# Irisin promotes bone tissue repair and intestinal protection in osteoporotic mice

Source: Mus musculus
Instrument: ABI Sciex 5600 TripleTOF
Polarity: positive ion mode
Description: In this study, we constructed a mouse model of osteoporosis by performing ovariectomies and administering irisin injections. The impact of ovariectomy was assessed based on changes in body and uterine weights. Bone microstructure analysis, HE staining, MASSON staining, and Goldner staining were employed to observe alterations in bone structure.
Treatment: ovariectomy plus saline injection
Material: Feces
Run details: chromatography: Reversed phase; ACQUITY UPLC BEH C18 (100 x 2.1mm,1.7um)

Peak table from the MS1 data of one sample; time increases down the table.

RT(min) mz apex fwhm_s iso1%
0.65 141.0510 1.3e7 7 5
0.67 110.0091 6.2e8 4 3
0.67 128.0195 3.7e8 8 10
0.67 83.0383 2.2e8 7 1
0.67 242.0001 2.1e8 7 24
0.67 100.0248 2.1e8 7 1
0.67 223.9895 1.6e8 6 24
0.67 265.0160 1.5e8 6 27
0.67 152.0364 8.2e7 7 10
0.67 83.0153 6.5e7 7 4
0.67 129.0203 4.8e7 6 8
0.67 239.9670 3.9e7 6 13
0.67 218.9841 2.5e7 7 24
0.67 200.9734 2.3e7 6 22
0.67 167.0131 2.1e7 8 5
0.67 84.0381 1.9e7 7 -
0.67 111.0607 1.6e7 7 -
0.67 91.5429 1.1e7 7 -
0.68 146.1654 2.9e7 6 7
0.68 308.2184 1.7e7 7 13
0.68 139.5274 1.4e7 7 -
0.68 182.9628 1.1e7 6 -
0.69 147.1131 7.0e7 4 6
0.69 130.0865 2.3e7 5 7
0.69 309.1661 2.0e7 5 12
0.74 188.1762 1.7e7 6 8
0.75 112.8962 1.8e7 4 -
0.78 262.0693 1.4e7 5 11
0.79 104.1075 6.1e8 3 0
0.79 219.0272 4.8e7 5 6
0.79 381.0801 4.4e7 5 13
0.79 156.0424 3.6e7 4 4
0.79 105.1108 3.3e7 4 4
0.79 259.1295 2.3e7 7 10
0.79 289.1401 2.2e7 7 13
0.79 221.1865 1.7e7 3 -
0.79 203.0530 1.6e7 5 -
0.79 249.0377 1.2e7 3 -
0.80 170.0330 2.9e7 3 5
0.80 303.1556 1.4e7 5 13
0.81 148.1333 1.6e9 3 10
0.81 260.0536 3.6e8 4 8
0.81 132.0769 2.0e8 5 4
0.81 265.1123 6.2e7 5 12
0.81 214.0592 3.9e7 5 8
0.81 162.1127 3.6e7 5 8
0.81 422.1066 2.2e7 4 16
0.81 273.1449 2.0e7 5 13
0.81 152.0223 1.7e7 3 -
0.81 203.1506 1.4e7 3 -
0.81 122.0715 1.1e7 5 -
0.82 116.0709 5.7e8 8 6
0.82 114.0666 1.0e8 4 4
0.82 171.0767 7.6e7 4 7
0.82 244.0798 6.0e7 3 8
0.82 133.0597 5.4e7 4 -
0.82 104.0711 2.7e7 9 -
0.82 146.0814 1.3e7 11 -
0.82 161.0922 1.2e7 4 -
0.83 101.0602 6.1e7 3 -
0.83 100.0762 3.3e7 3 -
0.83 131.1181 1.6e7 3 -
0.83 233.0426 1.6e7 4 -
0.83 213.1237 1.1e7 5 -
0.84 160.1334 6.1e8 3 8
0.84 139.0503 1.1e8 3 6
0.84 141.0660 7.7e7 3 6
0.84 246.1089 6.0e7 4 9
0.84 250.1290 5.2e7 3 10
0.84 112.0509 5.2e7 5 5
0.84 154.0976 4.4e7 3 6
0.84 189.1237 3.4e7 4 8
0.84 173.0924 2.5e7 3 -
0.84 176.0921 1.9e7 7 -
0.84 187.1080 1.7e7 3 -
0.84 283.1406 1.7e7 3 -
0.84 212.1034 1.4e7 3 -
0.84 266.1238 1.3e7 11 11
0.84 123.0555 1.2e7 3 -
0.85 118.0865 7.7e8 5 5
0.85 280.1394 2.5e8 3 12
0.85 192.1598 5.9e7 3 -
0.85 262.1290 5.9e7 3 9
0.85 130.0865 5.4e7 7 7
0.85 204.1233 2.6e7 3 -
0.85 145.1338 2.5e7 3 -
0.85 188.0921 1.9e7 3 -
0.85 146.1178 1.9e7 7 -
0.85 186.0876 1.9e7 3 -
0.85 218.1027 1.6e7 5 -
0.85 245.1137 1.4e7 3 -
0.85 174.1127 1.3e7 5 -
0.85 236.1133 1.2e7 7 -
0.85 247.1294 1.1e7 5 -
0.85 168.1133 1.1e7 3 -
0.85 144.1021 1.1e7 5 -
0.86 79.0219 2.1e8 2 -
0.86 137.0460 6.5e7 7 6
0.86 204.0871 3.7e7 19 8
0.86 222.0976 1.4e7 17 10
0.86 234.0977 1.4e7 15 -
0.88 150.0585 1.3e8 5 5
0.89 182.0816 5.9e7 3 9
0.89 133.0320 2.8e7 5 5
0.89 242.0431 2.7e7 6 9
0.89 175.0020 1.9e7 5 -
0.89 84.0450 1.9e7 13 -
0.89 102.0554 1.6e7 16 -
0.89 240.0871 1.4e7 4 -
0.89 309.1660 1.3e7 11 12
0.90 90.0556 8.5e7 16 -
0.90 130.0501 6.5e7 7 5
0.90 101.0312 2.5e7 7 5
0.90 120.0658 2.4e7 15 -
0.90 214.0593 1.4e7 7 -
0.91 228.0273 2.6e7 3 -
0.91 162.0763 1.8e7 11 7
0.91 132.0658 1.3e7 15 8
0.91 294.1552 1.3e7 6 19
0.91 184.0611 1.2e7 4 -
0.91 212.0533 1.1e7 3 -
0.92 140.0344 4.6e7 3 6
0.93 124.0396 3.9e8 3 6
0.93 132.1021 7.0e7 7 6
0.93 86.0970 2.8e7 7 5
0.95 79.0219 3.5e8 3 -
0.95 148.0608 1.6e8 15 5
0.95 176.1033 4.8e7 15 -
0.95 190.1078 3.0e7 5 9
0.95 159.0766 2.4e7 15 -
0.95 252.1083 1.8e7 15 10
0.97 79.0219 3.4e8 9 -
0.99 310.1136 2.1e7 15 -
1.02 136.0620 5.0e7 9 -
1.02 113.0349 2.9e7 12 -
1.06 79.0219 3.8e8 6 -
1.08 136.0620 1.1e8 4 -
1.10 99.0809 8.8e7 11 -
1.10 81.0705 3.3e7 10 6
1.12 79.0218 4.6e8 4 2
1.12 118.0865 3.7e8 6 -
1.12 152.0568 2.7e7 3 -
1.14 113.0349 1.1e8 8 5
1.15 136.0619 3.5e8 5 5
1.15 160.1334 2.5e8 3 8
1.15 244.0933 1.2e7 5 13
1.15 173.0923 1.1e7 5 -
1.16 280.1394 2.8e8 4 12
1.16 112.0509 1.2e8 4 4
1.16 145.1337 9.6e7 3 6
1.16 262.1289 7.8e7 4 12
1.16 133.0319 7.3e7 2 5
1.16 250.1288 3.9e7 4 10
1.16 204.1233 2.5e7 3 11
1.16 228.0982 2.4e7 3 11
1.16 154.0976 2.0e7 5 7
1.16 118.1229 2.0e7 4 7
1.16 189.1236 1.6e7 5 -
1.16 228.1460 1.6e7 3 -
1.16 176.0920 1.4e7 5 -
1.16 247.1293 1.2e7 3 -
1.16 283.1404 1.2e7 4 15
1.16 275.1242 1.2e7 5 -
1.16 243.1343 1.1e7 4 -
1.16 238.1554 1.1e7 4 -
1.17 124.0395 1.8e9 3 6
1.17 137.0458 1.2e9 3 5
1.17 150.0585 4.4e8 3 5
1.17 192.1598 2.1e8 3 9
1.17 102.1282 6.8e7 3 5
1.17 146.1177 6.0e7 3 8
1.17 168.1134 4.3e7 3 -
1.17 166.0726 4.3e7 3 -
1.17 174.1127 3.6e7 3 8
1.17 144.1020 3.2e7 3 -
1.17 156.0657 3.2e7 3 -
1.17 307.1866 2.9e7 3 14
1.17 245.1136 2.5e7 4 9
1.17 273.0846 2.4e7 3 -
1.17 104.0532 2.4e7 3 -
1.17 170.0813 2.4e7 3 -
1.17 188.0920 2.0e7 5 -
1.17 187.1080 2.0e7 4 -
1.17 323.1354 1.6e7 3 -
1.17 138.0430 1.5e7 3 -
1.17 123.0556 1.5e7 3 -
1.17 250.1553 1.3e7 3 -
1.17 168.0657 1.2e7 4 -
1.17 203.1392 1.2e7 6 -
1.17 301.1761 1.2e7 3 -
1.17 232.1184 1.2e7 3 -
1.17 171.1130 1.1e7 3 -
1.17 239.1505 1.1e7 3 -
1.18 153.0408 1.5e8 2 13
1.18 230.1867 1.3e8 3 11
1.18 312.1116 9.7e7 4 11
1.18 202.1804 3.6e7 3 -
1.18 186.0763 2.9e7 5 8
1.18 227.1393 2.2e7 4 -
1.18 112.0397 1.8e7 4 -
1.18 217.1187 1.7e7 4 -
1.18 294.1008 1.6e7 4 17
1.18 246.1275 1.3e7 3 -
1.19 140.0343 9.1e7 5 7
1.19 125.1075 2.2e7 3 -
1.19 197.1287 2.0e7 7 10
1.19 126.0551 1.8e7 8 -
1.21 79.0219 2.0e8 2 -
1.21 130.0500 6.4e7 3 5
1.21 182.1289 3.4e7 3 -
1.21 236.1132 3.1e7 4 10
1.21 150.0775 2.3e7 4 -
1.21 289.1399 1.6e7 4 12
1.22 344.1345 9.6e7 7 17
1.22 326.1240 1.4e7 5 14
1.23 165.0548 1.2e8 3 10
1.23 184.0607 6.4e7 4 8
1.23 258.1089 1.4e7 5 -
1.24 79.0219 1.7e8 6 -
1.24 86.0970 1.0e8 3 -
1.24 154.0864 2.5e7 4 8
1.24 190.0712 1.5e7 7 8
1.24 200.1032 1.1e7 7 -
1.24 261.1449 1.1e7 8 -
1.25 182.0814 8.0e8 5 9
1.25 136.0758 1.0e8 5 7
1.25 123.0443 3.2e7 5 -
1.25 147.0442 1.6e7 4 10
1.25 119.0494 1.6e7 5 8
1.26 241.1550 1.1e7 8 9
1.26 266.1867 1.1e7 7 14
1.27 132.1020 7.0e8 3 -
1.27 86.0970 2.7e8 2 -
1.27 185.1287 1.2e7 7 11
1.28 142.0976 2.5e7 5 6
1.28 159.1494 1.4e7 5 -
1.28 174.1239 1.3e7 6 7
1.31 268.1045 8.4e7 5 10
1.33 86.0970 7.1e8 8 6
1.34 132.1020 1.9e9 6 -
1.36 137.0458 1.0e8 5 -
1.37 259.1291 1.7e7 11 13
1.38 240.0869 3.7e7 6 11
1.38 152.0567 2.1e7 5 -
1.38 284.0993 2.0e7 5 11
1.38 269.0883 1.7e7 5 11
1.39 252.1092 4.7e8 5 11
1.39 136.0618 1.2e8 5 5
1.39 240.1345 1.2e7 6 12
1.42 185.0922 1.2e7 15 8
1.43 132.1020 2.2e9 2 6
1.43 145.0496 1.4e7 9 8
1.45 276.1443 1.4e8 15 13
1.46 294.1549 5.5e8 17 13
1.47 137.0458 2.1e8 7 -
1.47 236.1859 5.0e7 6 12
1.47 86.0607 1.2e7 10 -
1.49 456.2077 1.5e7 14 -
1.51 140.0819 1.4e7 6 6
1.52 137.0458 5.1e8 3 -
1.53 127.0504 1.6e8 7 5
1.54 152.0568 2.1e8 6 5
1.54 268.1043 6.7e7 6 11
1.54 128.0708 1.2e7 7 6
1.55 181.1337 2.3e7 8 11
1.57 137.0458 9.8e8 3 6
1.57 505.1791 5.8e7 5 23
1.57 253.0933 2.7e7 7 10
1.57 246.1340 1.5e7 17 13
1.58 138.0430 1.4e7 7 -
1.59 264.1445 5.6e7 17 12
1.59 190.1076 3.9e7 19 -
1.59 184.0607 3.4e7 6 8
1.59 229.1186 2.8e7 9 10
1.59 204.1234 1.4e7 28 -
1.61 198.0950 2.9e7 8 10
1.62 153.0408 5.6e7 3 -
1.66 160.1335 1.4e7 7 8
1.67 434.1895 8.9e7 5 20
1.67 345.2026 2.0e7 8 15
1.68 153.0409 2.0e8 5 5
1.71 275.1243 1.3e7 5 13
1.73 315.1922 3.3e7 6 14
1.73 285.0837 1.2e7 5 11
1.76 182.0928 1.1e7 6 10
1.79 188.1286 3.9e7 12 9
1.79 215.1396 2.6e7 9 10
1.79 217.1552 2.3e7 7 10
1.81 145.0498 2.5e7 6 6
1.81 196.0974 1.4e7 5 9
1.82 144.0481 2.0e7 4 -
1.83 115.0393 9.1e7 7 5
1.83 247.1295 1.6e7 7 11
1.85 266.1253 4.5e7 5 10
1.85 199.1081 2.0e7 6 9
1.85 199.1445 1.4e7 10 11
1.86 127.0504 1.2e8 5 5
1.86 280.2123 2.5e7 4 13
1.86 269.0884 1.1e7 5 10
1.87 162.0552 3.3e7 7 9
1.87 224.0557 1.3e7 8 13
1.89 280.1659 1.3e7 5 13
1.91 328.1396 2.1e8 8 15
1.91 310.1289 4.2e7 7 15
1.91 278.1603 4.1e7 12 10
1.92 166.0864 1.9e9 5 10
1.92 120.0810 6.0e8 5 8
1.92 103.0546 3.9e7 5 8
1.92 131.0493 1.6e7 5 10
1.92 149.0599 1.2e7 5 11
1.94 255.1707 1.5e7 9 -
1.97 100.0762 3.0e7 6 6
1.97 260.1497 2.3e7 11 -
1.97 349.1765 1.3e7 5 18
1.98 169.0974 5.5e7 5 8
1.98 233.1501 2.5e7 8 11
1.98 279.1347 2.1e7 5 15
1.98 298.1291 1.7e7 7 15
2.01 220.1184 2.3e8 5 9
2.02 324.2389 1.1e7 4 18
2.03 219.1345 1.6e7 9 9
2.03 262.1291 1.1e7 8 12
2.04 248.1147 1.2e7 5 9
2.06 302.1971 5.6e7 4 16
2.06 189.1238 2.4e7 9 9
2.06 203.1396 1.5e7 6 9
2.09 243.1836 4.1e7 4 29
2.09 308.1977 2.6e7 5 16
2.12 232.1551 2.3e7 5 9
2.12 239.1761 1.2e7 7 13
2.15 222.1131 1.7e7 5 11
2.17 229.1554 6.3e7 11 12
2.19 231.1709 2.4e7 13 -
2.19 148.1334 1.6e7 3 -
2.19 391.2085 1.4e7 15 16
2.19 367.1512 1.3e7 7 15
2.21 218.1393 1.2e7 7 12
2.22 146.0603 1.5e7 7 8
2.22 312.1450 1.1e7 7 14
2.25 205.0976 1.5e8 5 11
2.25 188.0710 8.8e7 5 12
2.27 293.1918 1.4e7 5 35
2.27 138.0551 1.3e7 6 7
2.30 261.1452 3.6e7 8 11
2.31 203.1396 1.4e7 7 9
2.32 319.1521 1.5e7 4 13
2.34 127.0393 1.1e7 8 6
2.35 225.1238 1.4e7 5 11
2.38 129.0548 4.1e7 5 6
2.41 190.0501 3.3e8 7 11
2.42 295.1294 1.3e7 5 15
2.43 310.1476 1.4e7 5 16
2.43 269.1138 1.3e7 5 12
2.44 144.0809 3.3e7 5 11
2.47 114.0917 1.2e7 7 6
2.50 316.2122 4.8e7 4 16
2.50 247.1081 1.8e7 5 14
2.52 208.0605 6.3e8 5 11
2.52 162.0550 1.5e8 5 10
2.52 263.1394 2.0e7 16 17
2.52 130.1591 1.3e7 5 8
2.52 266.1752 1.2e7 4 15
2.52 273.1811 1.1e7 5 13
2.54 300.1992 1.6e7 5 35
2.54 370.2340 1.5e7 4 17
2.54 230.0426 1.3e7 5 11
2.55 217.0974 2.0e7 4 13
2.55 245.1863 1.9e7 10 11
2.60 377.1462 2.6e7 4 18
2.63 240.1235 1.1e7 7 12
2.64 231.1132 2.6e7 8 14
2.71 258.2068 9.3e7 5 15
2.72 269.1753 2.1e7 4 15
2.73 193.1227 2.0e7 6 12
2.73 211.1334 1.8e7 5 11
2.80 231.1707 2.8e7 6 12
2.84 253.1800 5.6e7 4 15
2.84 162.0551 4.2e7 5 9
2.84 235.1697 3.6e7 4 15
2.84 223.1697 2.4e7 4 13
2.84 178.0864 1.2e7 6 11
2.87 135.1170 3.3e7 5 10
2.87 195.1381 2.3e7 5 12
2.88 213.1487 2.7e7 5 13
2.91 182.1290 1.3e7 6 8
2.92 192.0656 3.0e8 6 11
2.92 146.0601 1.3e8 5 9
2.92 174.0552 3.8e7 5 11
2.93 227.1280 7.8e7 6 12
2.93 209.1174 2.5e7 6 12
3.00 211.1332 2.4e7 6 11
3.03 178.1593 1.1e7 6 11
3.06 309.2064 1.6e7 9 18
3.06 291.1958 1.2e7 7 18
3.07 245.1864 2.5e7 7 13
3.11 235.1081 2.2e7 4 12
3.14 146.0601 5.7e7 6 10
3.14 267.1595 3.9e7 5 16
3.14 203.1434 3.3e7 5 13
3.14 249.1488 2.4e7 5 15
